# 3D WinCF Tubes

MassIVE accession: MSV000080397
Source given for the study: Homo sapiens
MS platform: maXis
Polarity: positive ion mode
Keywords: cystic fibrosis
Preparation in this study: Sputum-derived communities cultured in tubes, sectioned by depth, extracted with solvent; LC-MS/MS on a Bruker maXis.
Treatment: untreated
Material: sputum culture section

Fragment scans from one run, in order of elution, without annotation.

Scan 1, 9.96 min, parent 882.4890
104.1003 -> I=14
177.1206 -> I=12
207.9947 -> I=12
265.9882 -> I=11
303.9880 -> I=11
305.9785 -> I=100
306.9722 -> I=15
362.2007 -> I=13
460.4266 -> I=11
556.5327 -> I=16
605.5444 -> I=18
661.9423 -> I=10
811.5905 -> I=15
882.4900 -> I=41

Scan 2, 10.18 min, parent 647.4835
149.9596 -> I=5
184.8888 -> I=6
249.0708 -> I=6
278.2202 -> I=5
313.2629 -> I=7
333.1935 -> I=5
335.2249 -> I=13
336.2176 -> I=8
391.2404 -> I=7
392.2390 -> I=6
458.3430 -> I=6
644.4625 -> I=8
645.4683 -> I=13
647.4871 -> I=100

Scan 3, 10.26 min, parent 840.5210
87.0407 -> I=16
97.0984 -> I=16
177.1148 -> I=18
184.0708 -> I=100
267.2807 -> I=13
287.1803 -> I=13
535.3959 -> I=13
551.4809 -> I=14
587.4012 -> I=14
673.5295 -> I=13
723.4781 -> I=21
782.5618 -> I=28
783.5706 -> I=17
840.5270 -> I=21

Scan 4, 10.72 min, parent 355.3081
124.0860 -> I=8
149.0768 -> I=4
158.0828 -> I=11
159.0902 -> I=6
171.0898 -> I=10
172.0968 -> I=5
185.1070 -> I=5
188.0910 -> I=7
230.1401 -> I=6
260.1663 -> I=7
338.3476 -> I=5
340.3601 -> I=8
352.3515 -> I=5
355.3112 -> I=100

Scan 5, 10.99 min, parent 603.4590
101.0703 -> I=13
127.1074 -> I=12
183.1319 -> I=13
196.1529 -> I=12
233.0211 -> I=12
239.1606 -> I=12
298.9700 -> I=12
316.2162 -> I=12
348.2233 -> I=13
424.3347 -> I=12
466.3073 -> I=12
557.5009 -> I=15
601.5286 -> I=26
603.4604 -> I=100

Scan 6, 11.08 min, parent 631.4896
95.0825 -> I=16
152.1391 -> I=11
173.0096 -> I=10
261.1670 -> I=15
279.2227 -> I=11
291.1852 -> I=10
319.2233 -> I=27
320.2359 -> I=10
325.2549 -> I=10
375.2534 -> I=12
588.7534 -> I=11
627.0079 -> I=10
629.4717 -> I=70
631.4882 -> I=100

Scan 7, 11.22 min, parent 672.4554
124.0795 -> I=81
203.1550 -> I=65
206.0839 -> I=62
210.1188 -> I=67
227.1347 -> I=67
272.0311 -> I=68
276.1550 -> I=100
339.2735 -> I=65
383.1136 -> I=73
495.3994 -> I=96
535.4697 -> I=69
536.4504 -> I=66
565.5860 -> I=64
603.4568 -> I=81

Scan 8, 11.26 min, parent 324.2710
95.0430 -> I=11
99.0101 -> I=10
100.0162 -> I=11
112.0199 -> I=19
135.0542 -> I=9
139.0852 -> I=9
175.0866 -> I=9
189.0432 -> I=12
226.0993 -> I=13
266.0965 -> I=10
282.1467 -> I=8
282.3104 -> I=9
322.1645 -> I=8
324.2704 -> I=100

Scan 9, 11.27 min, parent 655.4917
56.9673 -> I=8
105.0729 -> I=9
176.0957 -> I=9
205.1121 -> I=8
221.9487 -> I=10
233.0906 -> I=10
272.1363 -> I=9
283.2600 -> I=8
337.3143 -> I=10
339.2906 -> I=12
373.2406 -> I=13
385.2375 -> I=9
653.4883 -> I=10
655.4919 -> I=100

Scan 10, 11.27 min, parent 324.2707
99.0134 -> I=37
100.0176 -> I=13
101.0222 -> I=14
111.1424 -> I=12
113.0197 -> I=13
116.0536 -> I=12
133.1092 -> I=15
140.0577 -> I=13
187.0669 -> I=15
194.1836 -> I=12
237.0835 -> I=15
266.1029 -> I=15
294.2348 -> I=15
324.2686 -> I=100

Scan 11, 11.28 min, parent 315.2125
143.0782 -> I=14
146.0571 -> I=99
147.0648 -> I=14
149.0822 -> I=13
175.0237 -> I=13
175.0620 -> I=100
176.0666 -> I=17
177.0679 -> I=13
185.0846 -> I=15
186.0552 -> I=49
188.0655 -> I=28
190.0862 -> I=13
200.0672 -> I=18
315.2158 -> I=40

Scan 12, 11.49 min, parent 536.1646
149.0426 -> I=23
262.2491 -> I=59
264.2670 -> I=100
265.2697 -> I=21
281.0497 -> I=38
281.2881 -> I=15
282.2788 -> I=38
299.0601 -> I=69
299.3040 -> I=18
300.0571 -> I=16
415.0343 -> I=35
503.1021 -> I=21
518.4921 -> I=38
519.4894 -> I=22

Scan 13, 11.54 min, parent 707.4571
101.0720 -> I=38
127.0871 -> I=23
147.0118 -> I=18
260.1628 -> I=100
261.1640 -> I=31
286.1649 -> I=22
307.2587 -> I=19
357.2203 -> I=23
502.9786 -> I=19
574.4954 -> I=21
584.4996 -> I=20
641.4666 -> I=18
664.4672 -> I=18
705.6401 -> I=18

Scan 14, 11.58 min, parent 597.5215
115.0841 -> I=100
116.0646 -> I=24
157.0931 -> I=18
212.0576 -> I=17
226.8749 -> I=15
296.3329 -> I=24
306.2532 -> I=15
308.2987 -> I=15
317.2036 -> I=17
323.2660 -> I=37
324.2516 -> I=38
325.2665 -> I=17
595.3839 -> I=19
597.5301 -> I=23

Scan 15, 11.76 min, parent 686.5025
101.0705 -> I=100
162.0903 -> I=16
189.0735 -> I=19
269.2516 -> I=19
308.2981 -> I=17
342.0224 -> I=17
586.4326 -> I=19
586.4741 -> I=16
587.4487 -> I=15
599.9390 -> I=16
631.4965 -> I=17
632.5074 -> I=15
684.5012 -> I=17
684.6569 -> I=16

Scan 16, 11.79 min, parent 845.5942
127.0179 -> I=9
186.8280 -> I=8
195.0937 -> I=8
213.1009 -> I=9
238.1258 -> I=8
255.2270 -> I=8
258.1479 -> I=9
260.1627 -> I=100
261.1631 -> I=35
311.7077 -> I=8
398.9044 -> I=9
402.1867 -> I=9
462.2896 -> I=10
841.5380 -> I=11

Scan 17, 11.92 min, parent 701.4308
228.1479 -> I=11
244.2101 -> I=8
258.1524 -> I=9
346.1928 -> I=9
355.0726 -> I=14
364.1786 -> I=8
496.2776 -> I=9
576.5056 -> I=12
631.4855 -> I=9
632.4933 -> I=20
645.3685 -> I=100
646.3716 -> I=33
699.4854 -> I=8
701.4392 -> I=11

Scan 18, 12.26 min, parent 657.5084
94.0671 -> I=9
161.1555 -> I=8
193.1162 -> I=8
318.2063 -> I=8
318.2347 -> I=8
336.9354 -> I=8
352.1670 -> I=9
359.2908 -> I=8
373.2370 -> I=19
385.2663 -> I=9
587.4736 -> I=10
619.5254 -> I=9
655.4242 -> I=9
657.5070 -> I=100

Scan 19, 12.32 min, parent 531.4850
111.1150 -> I=14
176.0611 -> I=13
234.0351 -> I=13
235.1099 -> I=15
264.2575 -> I=15
278.2532 -> I=15
284.3011 -> I=12
297.2941 -> I=15
382.2578 -> I=12
414.1010 -> I=12
521.1464 -> I=12
528.5059 -> I=12
529.4161 -> I=21
531.4804 -> I=100

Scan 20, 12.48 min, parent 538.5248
113.0537 -> I=11
187.8074 -> I=13
252.2648 -> I=20
264.2643 -> I=100
265.2661 -> I=29
266.2744 -> I=10
269.2584 -> I=10
270.1823 -> I=10
282.2765 -> I=35
283.2816 -> I=24
284.2985 -> I=11
299.3060 -> I=14
300.3098 -> I=15
302.3066 -> I=10

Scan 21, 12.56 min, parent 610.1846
149.0428 -> I=24
221.0815 -> I=47
239.0931 -> I=22
281.0509 -> I=17
282.3138 -> I=18
285.0071 -> I=24
286.0081 -> I=11
299.0605 -> I=36
300.0630 -> I=21
355.0696 -> I=100
356.0696 -> I=28
357.0688 -> I=13
400.9830 -> I=15
418.9945 -> I=16

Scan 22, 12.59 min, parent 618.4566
137.0666 -> I=12
205.1089 -> I=13
273.2356 -> I=14
318.2192 -> I=12
319.2733 -> I=11
352.9495 -> I=11
364.2654 -> I=14
436.2547 -> I=12
559.5408 -> I=11
560.4987 -> I=100
561.5067 -> I=35
615.4987 -> I=11
615.5710 -> I=18
616.4689 -> I=11

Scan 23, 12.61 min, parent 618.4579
135.0819 -> I=9
137.0646 -> I=8
178.1249 -> I=9
231.9718 -> I=8
280.7760 -> I=8
361.2653 -> I=8
421.2068 -> I=9
421.2761 -> I=8
477.2086 -> I=9
560.4986 -> I=100
561.5019 -> I=15
562.5085 -> I=17
615.4687 -> I=8
615.5826 -> I=15

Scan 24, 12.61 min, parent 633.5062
134.1051 -> I=9
171.1137 -> I=13
177.1523 -> I=8
264.2667 -> I=12
277.2206 -> I=12
337.2774 -> I=8
363.2874 -> I=9
561.4969 -> I=22
562.5034 -> I=25
563.5116 -> I=11
617.5114 -> I=8
630.5402 -> I=8
631.4081 -> I=10
633.5052 -> I=100

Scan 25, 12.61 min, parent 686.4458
147.0502 -> I=12
177.1074 -> I=14
244.1602 -> I=15
247.2076 -> I=14
283.2229 -> I=16
290.1669 -> I=14
311.9911 -> I=15
319.2217 -> I=14
400.9666 -> I=14
428.2329 -> I=13
560.5004 -> I=100
561.5073 -> I=51
561.5698 -> I=14
562.5045 -> I=29

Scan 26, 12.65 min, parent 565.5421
105.0945 -> I=4
123.1225 -> I=4
247.2576 -> I=4
252.2659 -> I=18
253.2729 -> I=4
264.2677 -> I=100
265.2700 -> I=21
279.2657 -> I=4
282.2775 -> I=20
283.2742 -> I=8
528.5107 -> I=5
546.5265 -> I=5
562.5104 -> I=6
563.5170 -> I=9

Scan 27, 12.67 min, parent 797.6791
82.9896 -> I=7
157.1218 -> I=7
164.0119 -> I=7
179.1319 -> I=7
189.0926 -> I=6
258.1465 -> I=21
260.1631 -> I=100
261.1685 -> I=39
262.1698 -> I=15
263.2410 -> I=6
520.5046 -> I=7
560.4989 -> I=10
561.5069 -> I=17
618.8563 -> I=6

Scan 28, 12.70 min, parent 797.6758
80.9431 -> I=10
99.0793 -> I=10
128.0164 -> I=10
206.8864 -> I=10
258.1453 -> I=33
260.1641 -> I=100
260.2030 -> I=14
261.1033 -> I=11
261.1678 -> I=42
560.4993 -> I=50
562.4980 -> I=13
723.3975 -> I=10
793.6732 -> I=10
795.7411 -> I=10

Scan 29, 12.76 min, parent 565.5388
82.0649 -> I=5
121.0994 -> I=6
252.2662 -> I=14
262.2504 -> I=12
263.2539 -> I=5
264.2664 -> I=100
264.2986 -> I=6
265.2702 -> I=32
282.2772 -> I=38
283.2783 -> I=8
299.3043 -> I=5
310.3083 -> I=12
311.2959 -> I=5
546.5281 -> I=4

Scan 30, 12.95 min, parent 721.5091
115.0750 -> I=6
149.1408 -> I=7
161.0848 -> I=6
175.1285 -> I=6
184.0682 -> I=8
519.0082 -> I=6
551.3351 -> I=11
607.3901 -> I=14
661.5390 -> I=9
663.4622 -> I=10
664.4525 -> I=6
685.4376 -> I=100
685.5168 -> I=11
721.5118 -> I=10
